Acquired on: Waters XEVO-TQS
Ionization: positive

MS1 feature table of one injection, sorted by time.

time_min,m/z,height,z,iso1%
1.85,280.834,2.2e6,-,-
1.89,113.381,3.3e6,-,-
1.92,112.676,3.6e6,-,-
1.92,222.436,3.3e6,-,-
1.92,101.021,3.1e6,-,-
1.92,292.615,2.8e6,-,-
1.92,128.750,2.7e6,-,-
1.92,134.194,2.4e6,-,-
1.92,454.093,2.2e6,-,-
1.95,371.179,7.2e6,-,-
1.95,127.982,5.2e6,-,-
1.95,126.125,4.5e6,-,-
1.95,177.547,4.0e6,-,-
1.95,181.902,3.2e6,-,-
1.95,181.710,2.4e6,-,-
1.95,410.171,2.3e6,-,-
1.95,129.263,2.1e6,-,-
1.99,192.019,3.6e6,-,-
1.99,199.191,3.1e6,-,-
1.99,283.395,3.0e6,-,-
1.99,191.955,2.8e6,-,-
1.99,74.379,2.7e6,-,-
1.99,191.891,2.6e6,-,-
1.99,158.016,2.3e6,-,-
1.99,178.828,2.0e6,-,-
2.02,128.878,3.8e6,-,-
2.02,454.477,3.0e6,-,-
2.02,177.419,2.8e6,-,-
2.02,172.168,2.6e6,-,-
2.06,86.868,6.5e6,-,-
2.06,128.174,6.5e6,-,-
2.06,128.238,4.6e6,-,-
2.06,86.612,3.7e6,-,-
2.06,218.850,3.7e6,-,-
2.06,198.807,3.3e6,-,-
2.06,128.942,3.2e6,-,-
2.06,377.134,2.4e6,-,-
2.06,130.095,2.3e6,-,-
2.06,234.795,2.3e6,-,-
2.09,193.748,3.8e6,-,-
2.09,193.876,3.8e6,-,-
2.09,85.267,3.4e6,-,-
2.09,482.327,2.8e6,-,-
2.12,149.947,4.6e6,-,-
2.12,111.908,4.3e6,-,-
2.12,68.872,3.4e6,-,-
2.12,85.331,3.4e6,-,-
2.12,171.848,3.2e6,-,-
2.12,178.956,2.6e6,-,-
2.12,280.962,2.5e6,-,-
2.12,182.350,2.2e6,-,-
2.16,438.407,3.7e6,-,-
2.16,149.627,3.1e6,-,-
2.16,282.819,2.4e6,-,-
2.16,438.022,2.4e6,-,-
2.16,377.326,2.3e6,-,-
2.19,125.805,4.5e6,-,-
2.19,126.189,4.3e6,-,-
2.19,126.381,3.7e6,-,-
2.19,438.151,3.2e6,-,-
2.19,377.070,2.8e6,-,-
2.19,128.366,2.8e6,-,-
2.19,150.395,2.0e6,-,-
2.19,235.179,2.0e6,-,-
2.23,149.115,7.6e6,-,-
2.23,149.179,7.6e6,-,-
2.23,149.051,7.0e6,-,-
2.23,149.883,3.7e6,-,-
2.23,101.853,3.1e6,-,-
2.23,178.572,2.8e6,-,-
2.23,438.279,2.6e6,-,-
2.23,195.413,2.6e6,-,-
2.23,239.021,2.3e6,-,-
2.23,171.784,1.9e6,-,-
2.26,148.730,9.9e6,-,-
2.26,148.794,9.2e6,-,-
2.26,148.923,8.5e6,-,-
2.26,148.666,8.0e6,-,-
2.26,148.859,8.0e6,-,-
2.26,148.602,7.6e6,-,-
2.26,148.987,7.0e6,-,-
2.26,149.243,6.9e6,-,-
2.26,171.272,6.2e6,-,-
2.26,149.307,5.3e6,-,-
2.26,125.869,5.3e6,-,-
2.26,127.790,5.1e6,-,-
2.26,125.612,4.7e6,-,-
2.26,148.538,4.4e6,-,-
2.26,125.997,4.3e6,-,-
2.26,125.740,4.2e6,-,-
2.26,150.203,4.1e6,-,-
2.26,126.317,3.9e6,-,-
2.26,482.199,3.3e6,-,-
2.26,194.389,3.2e6,-,-
2.26,438.535,3.0e6,-,-
2.26,127.149,2.8e6,-,-
2.26,68.680,2.5e6,-,-
2.26,437.830,2.4e6,-,-
2.26,482.071,2.2e6,-,-
2.29,216.993,4.9e6,-,-
2.29,217.249,4.5e6,-,-
2.29,217.121,4.5e6,-,-
2.29,216.929,4.2e6,-,-
2.29,217.441,3.7e6,-,-
2.29,217.313,3.6e6,-,-
2.29,482.263,3.5e6,-,-
2.29,482.135,3.1e6,-,-
2.29,481.879,2.6e6,-,-
2.29,329.177,2.5e6,-,-
2.29,283.075,2.3e6,-,-
2.29,181.518,2.2e6,-,-
2.33,216.801,4.3e6,-,-
2.33,216.865,3.9e6,-,-
2.33,130.031,3.6e6,-,-
2.33,216.737,3.5e6,-,-
2.33,172.937,2.2e6,-,-
2.36,453.068,7.4e7,-,-
2.36,453.260,7.1e7,-,-
2.36,453.196,6.8e7,-,-
2.36,453.132,6.8e7,-,-
2.36,453.324,6.4e7,-,-
2.36,452.940,6.3e7,-,-
2.36,453.452,6.1e7,-,-
2.36,453.388,6.0e7,-,-
2.36,453.516,5.9e7,-,-
2.36,452.876,5.7e7,-,-
2.36,453.580,5.3e7,-,-
2.36,453.645,4.9e7,-,-
2.36,452.812,4.9e7,-,-
2.36,453.709,3.8e7,-,-
2.36,454.349,1.6e7,-,-
2.36,130.223,4.3e6,-,-
2.36,129.967,4.0e6,-,-
2.36,130.159,3.9e6,-,-
2.36,109.026,3.9e6,-,-
2.36,352.931,3.8e6,-,-
2.36,193.812,3.6e6,-,-
2.36,217.377,3.5e6,-,-
2.36,130.351,3.4e6,-,-
2.36,129.135,3.3e6,-,-
2.36,68.808,3.0e6,-,-
2.36,86.676,3.0e6,-,-
2.36,130.479,2.8e6,-,-
2.36,181.646,2.5e6,-,-
2.36,282.691,1.9e6,-,-
2.40,87.188,4.1e6,-,-
2.40,130.287,3.9e6,-,-
2.40,193.684,3.5e6,-,-
2.40,199.319,3.5e6,-,-
2.40,87.380,3.0e6,-,-
2.40,283.203,2.5e6,-,-
2.40,182.414,2.0e6,-,-
2.43,226.022,1.1e7,-,-
2.43,87.316,3.4e6,-,-
2.43,353.187,3.3e6,-,-
2.43,129.775,3.3e6,-,-
2.43,226.662,3.3e6,-,-
2.43,227.559,3.2e6,-,-
2.43,353.059,3.2e6,-,-
2.43,353.315,3.2e6,-,-
2.43,221.668,2.8e6,-,-
2.43,282.114,2.6e6,-,-
2.43,281.986,2.0e6,-,-
2.46,130.608,6.0e6,-,-
2.46,125.933,5.2e6,-,-
2.46,352.995,4.7e6,-,-
2.46,113.253,4.1e6,-,-
2.46,129.903,4.0e6,-,-
2.46,236.203,2.7e6,-,-
2.46,239.085,2.5e6,-,-
2.46,283.395,2.2e6,-,-
2.46,295.369,2.2e6,-,-
2.46,198.743,2.1e6,-,-
2.50,217.057,4.1e6,-,-
2.50,193.941,3.8e6,-,-
2.50,280.642,2.9e6,-,-
2.50,147.386,2.5e6,-,-
2.50,234.666,2.3e6,-,-
2.53,100.957,3.3e6,-,-
2.53,118.184,3.2e6,-,-
2.53,294.921,2.3e6,-,-
2.53,162.755,2.2e6,-,-
2.53,239.277,2.1e6,-,-
2.53,102.366,2.0e6,-,-
2.53,149.627,1.9e6,-,-
2.57,163.011,4.2e6,-,-
2.57,163.203,3.8e6,-,-
2.57,101.149,3.7e6,-,-
2.57,224.293,3.3e6,-,-
2.57,353.123,3.2e6,-,-
2.57,162.819,3.2e6,-,-
2.57,162.947,3.1e6,-,-
2.57,157.824,2.5e6,-,-
2.57,101.789,2.3e6,-,-
2.60,162.883,3.7e6,-,-
2.60,129.199,3.6e6,-,-
2.60,295.049,3.0e6,-,-
2.60,219.298,2.9e6,-,-
2.60,178.828,2.8e6,-,-
2.60,194.581,2.6e6,-,-
2.60,194.709,2.2e6,-,-
2.60,101.725,2.2e6,-,-
2.60,163.267,2.2e6,-,-
2.60,280.962,2.0e6,-,-
2.60,235.819,1.9e6,-,-
2.60,134.002,1.7e6,-,-
2.63,69.256,3.6e6,-,-
2.63,68.936,3.2e6,-,-
2.63,292.615,2.7e6,-,-
2.63,235.883,2.6e6,-,-
2.63,134.066,2.4e6,-,-
2.63,238.893,2.1e6,-,-
2.63,144.376,1.9e6,-,-
2.67,178.764,2.4e6,-,-
2.70,118.056,4.0e6,-,-
2.70,238.957,2.1e6,-,-
2.70,169.094,2.1e6,-,-
2.74,329.113,2.8e6,-,-
2.74,101.853,2.5e6,-,-
2.74,282.050,2.4e6,-,-
2.77,87.124,3.3e6,-,-
2.77,84.050,3.1e6,-,-
2.77,294.857,2.5e6,-,-
2.77,179.340,2.3e6,-,-
2.77,221.219,2.1e6,-,-
2.77,219.234,2.0e6,-,-
2.77,223.012,1.8e6,-,-
2.80,181.710,3.6e6,-,-
2.80,280.642,2.5e6,-,-
2.80,181.582,2.0e6,-,-
2.84,111.203,9.6e6,-,-
2.84,111.139,8.2e6,-,-
2.84,110.883,8.0e6,-,-
2.84,111.331,7.4e6,-,-
2.84,111.075,7.1e6,-,-
2.84,111.267,7.0e6,-,-
2.84,110.947,6.7e6,-,-
2.84,110.819,6.3e6,-,-
2.84,110.755,5.9e6,-,-
2.84,110.691,5.4e6,-,-
2.84,111.396,5.3e6,-,-
2.84,112.164,3.8e6,-,-
2.84,111.460,3.6e6,-,-
2.84,101.213,2.6e6,-,-
2.84,219.170,2.5e6,-,-
2.87,111.844,5.5e6,-,-
2.87,181.646,2.7e6,-,-
2.87,281.794,2.6e6,-,-
2.87,181.518,2.0e6,-,-
2.91,101.085,3.7e6,-,-
2.91,85.075,3.2e6,-,-
2.91,129.263,3.1e6,-,-
2.91,224.357,2.9e6,-,-
2.91,239.085,2.7e6,-,-
2.91,117.736,2.4e6,-,-
2.91,283.139,2.3e6,-,-
2.91,85.010,2.1e6,-,-
2.91,249.138,2.1e6,-,-
2.91,281.218,1.9e6,-,-
2.94,147.322,3.3e6,-,-
2.94,223.076,2.7e6,-,-
2.94,235.883,2.4e6,-,-
2.94,83.986,2.3e6,-,-
2.94,173.129,1.9e6,-,-
2.94,222.884,1.7e6,-,-
2.97,194.773,3.4e6,-,-
2.97,163.971,2.8e6,-,-
2.97,128.558,2.7e6,-,-
2.97,239.021,2.2e6,-,-
2.97,370.923,2.1e6,-,-
2.97,158.208,1.7e6,-,-
3.01,194.261,4.9e6,-,-
3.01,164.035,2.4e6,-,-
3.01,161.410,2.3e6,-,-
3.01,370.859,2.2e6,-,-
3.01,195.349,1.9e6,-,-
3.01,283.459,1.9e6,-,-
3.04,221.796,4.6e6,-,-
3.04,178.572,3.3e6,-,-
3.04,198.743,2.8e6,-,-
3.04,148.602,2.8e6,-,-
3.04,453.324,2.0e6,-,-
3.04,118.376,2.0e6,-,-
3.04,133.041,1.6e6,-,-
3.08,112.356,4.1e6,-,-
3.08,113.765,3.7e6,-,-
3.08,113.381,3.4e6,-,-
3.08,111.780,3.3e6,-,-
3.08,130.095,3.2e6,-,-
3.08,280.706,2.9e6,-,-
3.08,283.075,2.3e6,-,-
3.08,129.327,2.3e6,-,-
3.08,130.159,2.0e6,-,-
3.08,128.494,2.0e6,-,-
3.08,133.873,1.9e6,-,-
3.08,227.559,1.9e6,-,-
3.08,293.576,1.8e6,-,-
3.08,129.775,1.8e6,-,-
3.08,178.700,1.8e6,-,-
3.11,178.956,3.1e6,-,-
3.11,295.177,2.7e6,-,-
3.11,174.217,2.4e6,-,-
3.11,157.952,1.9e6,-,-
3.11,236.011,1.8e6,-,-
3.14,222.500,2.5e6,-,-
3.14,236.075,2.2e6,-,-
3.14,282.819,1.5e6,-,-
3.18,176.779,3.2e6,-,-
3.18,238.893,2.4e6,-,-
3.18,453.004,2.2e6,-,-
3.18,155.006,1.7e6,-,-
3.21,125.740,4.1e6,-,-
3.21,149.179,3.2e6,-,-
3.21,126.125,2.8e6,-,-
3.21,158.080,1.9e6,-,-
3.25,235.563,3.1e6,-,-
3.25,221.668,2.9e6,-,-
3.25,149.307,2.3e6,-,-
3.25,280.834,2.1e6,-,-
3.25,149.371,1.8e6,-,-
3.28,126.317,4.0e6,-,-
3.28,282.178,2.3e6,-,-
3.28,172.040,2.2e6,-,-
3.28,171.784,2.1e6,-,-
3.28,130.223,2.1e6,-,-
3.28,68.616,2.0e6,-,-
3.31,110.691,3.9e6,-,-
3.31,68.872,3.7e6,-,-
3.31,68.808,3.2e6,-,-
3.31,100.957,2.8e6,-,-
3.31,217.313,2.5e6,-,-
3.31,235.819,2.3e6,-,-
3.31,224.421,2.2e6,-,-
3.31,69.320,2.0e6,-,-
3.31,199.512,1.9e6,-,-
3.35,217.185,3.2e6,-,-
3.35,114.405,2.9e6,-,-
3.35,173.065,2.5e6,-,-
3.35,219.042,2.3e6,-,-
3.35,239.405,2.1e6,-,-
3.38,110.947,4.9e6,-,-
3.38,110.627,4.6e6,-,-
3.38,113.125,4.3e6,-,-
3.38,111.844,4.3e6,-,-
3.38,112.036,3.8e6,-,-
3.38,126.189,3.6e6,-,-
3.38,113.061,3.6e6,-,-
3.38,176.715,3.3e6,-,-
3.38,176.651,3.1e6,-,-
3.38,149.691,3.1e6,-,-
3.38,149.627,3.0e6,-,-
3.38,112.740,2.9e6,-,-
3.38,179.020,2.8e6,-,-
3.38,84.882,2.4e6,-,-
3.38,101.085,2.3e6,-,-
3.38,148.602,2.1e6,-,-
3.38,235.947,2.1e6,-,-
3.38,172.680,1.5e6,-,-
3.42,177.163,4.3e6,-,-
3.42,148.730,2.9e6,-,-
3.42,158.016,2.9e6,-,-
3.42,147.386,2.8e6,-,-
3.42,113.637,2.8e6,-,-
3.42,150.395,2.6e6,-,-
3.42,194.709,2.4e6,-,-
3.42,178.572,2.4e6,-,-
3.42,207.132,1.7e6,-,-
3.45,117.928,3.2e6,-,-
3.45,221.604,2.4e6,-,-
3.45,281.090,2.3e6,-,-
3.45,280.962,1.9e6,-,-
3.45,206.748,1.7e6,-,-
3.45,151.164,1.7e6,-,-
3.48,128.686,3.5e6,-,-
3.48,224.101,3.3e6,-,-
3.48,102.174,3.1e6,-,-
3.48,218.978,1.8e6,-,-
3.48,101.661,1.8e6,-,-
3.48,134.130,1.7e6,-,-
3.48,283.203,1.7e6,-,-
3.52,176.907,3.8e6,-,-
3.52,101.277,3.5e6,-,-
3.52,128.046,3.3e6,-,-
3.52,128.494,2.5e6,-,-
3.52,239.213,2.5e6,-,-
3.52,250.867,2.0e6,-,-
3.55,131.120,1.3e7,-,-
3.55,130.928,1.2e7,-,-
3.55,131.056,1.2e7,-,-
3.55,131.184,1.1e7,-,-
3.55,131.248,1.1e7,-,-
3.55,131.312,8.5e6,-,-
3.55,131.376,7.6e6,-,-
3.55,131.440,4.2e6,-,-
3.55,130.543,3.9e6,-,-
3.55,198.871,3.0e6,-,-
3.55,236.139,2.5e6,-,-
3.55,223.653,2.5e6,-,-
3.55,236.203,2.4e6,-,-
3.55,283.267,2.3e6,-,-
